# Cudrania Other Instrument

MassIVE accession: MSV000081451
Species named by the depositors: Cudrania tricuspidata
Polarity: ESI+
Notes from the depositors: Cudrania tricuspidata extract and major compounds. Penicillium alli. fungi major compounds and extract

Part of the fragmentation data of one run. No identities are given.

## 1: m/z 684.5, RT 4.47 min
#, M/Z, Relative intensity
1, 325.2, 6
2, 341.2, 9
3, 355.3, 19
4, 358.3, 6
5, 358.9, 43
6, 429.2, 100

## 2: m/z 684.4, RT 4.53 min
#, M/Z, Relative intensity
1, 269.1, 4
2, 325.1, 6
3, 341.2, 11
4, 355.2, 21
5, 358.9, 52
6, 429.2, 100

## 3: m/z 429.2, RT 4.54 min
#, M/Z, Relative intensity
1, 341.2, 18
2, 358.3, 11
3, 358.9, 100

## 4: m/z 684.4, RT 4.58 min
#, M/Z, Relative intensity
1, 325.1, 5
2, 341.2, 11
3, 355.3, 20
4, 358.2, 5
5, 358.9, 44
6, 429.2, 100

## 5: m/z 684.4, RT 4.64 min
#, M/Z, Relative intensity
1, 325.2, 5
2, 341.1, 10
3, 355.3, 20
4, 358.9, 48
5, 429.2, 100

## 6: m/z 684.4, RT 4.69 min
#, M/Z, Relative intensity
1, 325.2, 4
2, 341.1, 10
3, 355.3, 21
4, 358.3, 6
5, 359.0, 44
6, 429.3, 100

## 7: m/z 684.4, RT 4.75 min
#, M/Z, Relative intensity
1, 325.1, 6
2, 341.2, 10
3, 355.2, 21
4, 358.9, 48
5, 429.3, 100

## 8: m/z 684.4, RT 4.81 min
#, M/Z, Relative intensity
1, 325.1, 6
2, 341.2, 11
3, 355.3, 21
4, 358.9, 56
5, 429.2, 100

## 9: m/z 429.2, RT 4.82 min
#, M/Z, Relative intensity
1, 341.2, 17
2, 358.3, 12
3, 358.9, 100

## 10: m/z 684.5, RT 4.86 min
#, M/Z, Relative intensity
1, 325.1, 5
2, 341.1, 10
3, 355.3, 19
4, 358.9, 44
5, 429.3, 100

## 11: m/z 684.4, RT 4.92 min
#, M/Z, Relative intensity
1, 325.2, 5
2, 341.2, 8
3, 355.3, 20
4, 358.5, 10
5, 359.1, 39
6, 429.3, 100

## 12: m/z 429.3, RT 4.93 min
#, M/Z, Relative intensity
1, 341.2, 18
2, 358.3, 14
3, 358.9, 100

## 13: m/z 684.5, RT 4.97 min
#, M/Z, Relative intensity
1, 325.2, 5
2, 341.2, 9
3, 355.3, 20
4, 358.4, 8
5, 359.0, 39
6, 429.3, 100

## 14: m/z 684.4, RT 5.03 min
#, M/Z, Relative intensity
1, 325.1, 6
2, 341.2, 11
3, 355.3, 19
4, 358.4, 7
5, 359.1, 42
6, 429.2, 100

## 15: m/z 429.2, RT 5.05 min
#, M/Z, Relative intensity
1, 341.1, 23
2, 358.5, 34
3, 359.1, 100

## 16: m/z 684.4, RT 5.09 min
#, M/Z, Relative intensity
1, 325.2, 5
2, 341.2, 9
3, 355.3, 21
4, 358.9, 46
5, 429.2, 100

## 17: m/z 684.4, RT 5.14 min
#, M/Z, Relative intensity
1, 325.2, 5
2, 341.1, 9
3, 355.2, 21
4, 358.9, 46
5, 429.2, 100

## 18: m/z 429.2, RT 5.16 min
#, M/Z, Relative intensity
1, 341.2, 19
2, 358.3, 14
3, 358.9, 100

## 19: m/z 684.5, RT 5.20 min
#, M/Z, Relative intensity
1, 269.1, 4
2, 325.2, 5
3, 341.2, 10
4, 355.2, 19
5, 358.3, 6
6, 359.0, 44
7, 429.2, 100

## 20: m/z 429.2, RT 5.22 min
#, M/Z, Relative intensity
1, 341.1, 18
2, 358.5, 25
3, 359.1, 100

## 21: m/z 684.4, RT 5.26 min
#, M/Z, Relative intensity
1, 325.2, 6
2, 341.2, 10
3, 355.3, 19
4, 358.4, 9
5, 359.0, 42
6, 429.2, 100

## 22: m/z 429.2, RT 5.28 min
#, M/Z, Relative intensity
1, 341.1, 20
2, 358.4, 24
3, 359.0, 100

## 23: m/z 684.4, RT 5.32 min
#, M/Z, Relative intensity
1, 325.1, 6
2, 341.2, 10
3, 355.2, 21
4, 358.3, 8
5, 359.0, 41
6, 429.2, 100

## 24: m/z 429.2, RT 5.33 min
#, M/Z, Relative intensity
1, 341.1, 18
2, 358.3, 11
3, 359.0, 100

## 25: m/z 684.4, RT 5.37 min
#, M/Z, Relative intensity
1, 269.1, 5
2, 325.2, 5
3, 341.2, 9
4, 355.2, 22
5, 358.3, 6
6, 359.0, 45
7, 429.3, 100

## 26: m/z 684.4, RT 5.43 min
#, M/Z, Relative intensity
1, 325.1, 5
2, 341.2, 10
3, 355.3, 20
4, 358.5, 11
5, 359.1, 38
6, 429.3, 100

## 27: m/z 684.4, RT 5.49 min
#, M/Z, Relative intensity
1, 325.2, 4
2, 341.1, 11
3, 355.2, 21
4, 358.9, 52
5, 429.2, 100

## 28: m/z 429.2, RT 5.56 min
#, M/Z, Relative intensity
1, 341.2, 22
2, 358.4, 27
3, 359.1, 100

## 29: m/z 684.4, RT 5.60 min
#, M/Z, Relative intensity
1, 325.1, 5
2, 341.1, 10
3, 355.2, 19
4, 358.3, 6
5, 359.0, 42
6, 429.2, 100

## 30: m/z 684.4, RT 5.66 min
#, M/Z, Relative intensity
1, 269.1, 5
2, 325.2, 5
3, 341.2, 11
4, 355.2, 21
5, 358.3, 5
6, 359.0, 45
7, 429.2, 100

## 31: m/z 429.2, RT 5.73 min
#, M/Z, Relative intensity
1, 341.2, 20
2, 358.4, 23
3, 359.1, 100

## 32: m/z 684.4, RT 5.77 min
#, M/Z, Relative intensity
1, 325.1, 4
2, 341.2, 11
3, 355.2, 22
4, 358.9, 50
5, 429.2, 100

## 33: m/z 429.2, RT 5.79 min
#, M/Z, Relative intensity
1, 341.1, 17
2, 358.4, 15
3, 359.0, 100

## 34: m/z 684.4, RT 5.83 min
#, M/Z, Relative intensity
1, 325.2, 5
2, 341.2, 11
3, 355.3, 20
4, 358.9, 47
5, 429.2, 100

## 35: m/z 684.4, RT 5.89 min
#, M/Z, Relative intensity
1, 325.2, 6
2, 341.2, 11
3, 355.3, 21
4, 358.9, 54
5, 429.3, 100

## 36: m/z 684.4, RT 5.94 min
#, M/Z, Relative intensity
1, 325.1, 6
2, 341.1, 9
3, 355.2, 21
4, 358.3, 5
5, 359.0, 46
6, 429.2, 100

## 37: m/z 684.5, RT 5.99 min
#, M/Z, Relative intensity
1, 325.1, 6
2, 341.1, 9
3, 355.2, 20
4, 358.9, 47
5, 429.3, 100

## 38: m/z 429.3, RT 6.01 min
#, M/Z, Relative intensity
1, 341.2, 18
2, 358.3, 16
3, 358.9, 100

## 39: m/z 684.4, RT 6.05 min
#, M/Z, Relative intensity
1, 325.1, 5
2, 341.1, 10
3, 355.3, 20
4, 358.3, 5
5, 359.0, 46
6, 429.3, 100

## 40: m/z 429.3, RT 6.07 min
#, M/Z, Relative intensity
1, 341.1, 17
2, 358.2, 13
3, 359.0, 100

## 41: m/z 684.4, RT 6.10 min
#, M/Z, Relative intensity
1, 325.1, 5
2, 341.2, 12
3, 355.3, 19
4, 358.9, 47
5, 429.2, 100

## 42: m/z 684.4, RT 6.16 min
#, M/Z, Relative intensity
1, 325.2, 5
2, 341.2, 9
3, 355.2, 19
4, 358.5, 10
5, 359.1, 38
6, 429.2, 100

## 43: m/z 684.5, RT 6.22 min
#, M/Z, Relative intensity
1, 325.1, 5
2, 341.2, 9
3, 355.2, 22
4, 358.4, 7
5, 359.0, 44
6, 429.3, 100

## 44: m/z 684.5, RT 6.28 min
#, M/Z, Relative intensity
1, 325.0, 6
2, 341.1, 11
3, 355.2, 21
4, 358.9, 46
5, 429.2, 100

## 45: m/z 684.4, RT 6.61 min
#, M/Z, Relative intensity
1, 325.2, 5
2, 341.2, 8
3, 355.3, 21
4, 358.4, 7
5, 359.0, 41
6, 429.3, 100

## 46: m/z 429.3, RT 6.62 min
#, M/Z, Relative intensity
1, 341.2, 18
2, 358.4, 15
3, 359.0, 100

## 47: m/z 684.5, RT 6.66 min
#, M/Z, Relative intensity
1, 341.1, 9
2, 355.3, 21
3, 358.9, 48
4, 429.2, 100

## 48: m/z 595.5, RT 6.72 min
#, M/Z, Relative intensity
1, 457.4, 37
2, 475.3, 14
3, 499.4, 6
4, 511.4, 13
5, 523.5, 6
6, 529.4, 16
7, 541.4, 8
8, 559.4, 26
9, 577.4, 100

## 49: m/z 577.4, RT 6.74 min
#, M/Z, Relative intensity
1, 457.4, 100
2, 481.4, 21
3, 499.4, 27
4, 511.3, 32
5, 523.4, 17
6, 529.3, 35
7, 541.5, 25
8, 559.4, 66

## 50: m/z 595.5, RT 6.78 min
#, M/Z, Relative intensity
1, 433.3, 9
2, 457.3, 38
3, 475.4, 12
4, 499.4, 5
5, 511.4, 11
6, 523.5, 5
7, 529.5, 18
8, 541.4, 8
9, 559.5, 25
10, 577.4, 100

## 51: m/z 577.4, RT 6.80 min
#, M/Z, Relative intensity
1, 439.3, 5
2, 457.4, 100
3, 481.5, 23
4, 499.3, 23
5, 511.4, 30
6, 523.4, 17
7, 529.4, 37
8, 541.4, 23
9, 559.4, 52

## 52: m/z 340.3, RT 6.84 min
#, M/Z, Relative intensity
1, 231.1, 23
2, 249.0, 14
3, 287.1, 19
4, 305.1, 100

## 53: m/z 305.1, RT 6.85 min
#, M/Z, Relative intensity
1, 126.9, 31
2, 231.1, 100
3, 249.0, 5
4, 269.1, 5
5, 286.6, 5
6, 287.2, 52

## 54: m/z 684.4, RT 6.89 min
#, M/Z, Relative intensity
1, 325.2, 5
2, 341.2, 11
3, 355.2, 20
4, 358.9, 51
5, 429.3, 100

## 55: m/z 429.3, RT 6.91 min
#, M/Z, Relative intensity
1, 341.1, 20
2, 358.4, 24
3, 359.1, 100

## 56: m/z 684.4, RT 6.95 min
#, M/Z, Relative intensity
1, 325.2, 5
2, 341.2, 11
3, 355.3, 22
4, 358.9, 51
5, 429.2, 100

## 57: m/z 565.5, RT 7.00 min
#, M/Z, Relative intensity
1, 427.3, 34
2, 475.4, 5
3, 499.4, 8
4, 511.4, 32
5, 529.3, 67
6, 547.4, 100

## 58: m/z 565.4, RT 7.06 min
#, M/Z, Relative intensity
1, 427.3, 12
2, 445.3, 8
3, 457.3, 9
4, 469.4, 5
5, 481.4, 7
6, 499.4, 20
7, 511.4, 16
8, 529.3, 30
9, 547.5, 100

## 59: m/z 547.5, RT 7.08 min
#, M/Z, Relative intensity
1, 409.3, 7
2, 415.3, 4
3, 427.4, 33
4, 451.4, 12
5, 457.3, 42
6, 469.4, 49
7, 481.3, 41
8, 493.4, 11
9, 499.4, 92
10, 511.4, 46
11, 529.4, 100

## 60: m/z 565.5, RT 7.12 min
#, M/Z, Relative intensity
1, 409.4, 6
2, 427.3, 39
3, 445.4, 6
4, 457.3, 5
5, 481.4, 10
6, 499.3, 23
7, 511.4, 41
8, 529.4, 68
9, 547.4, 100
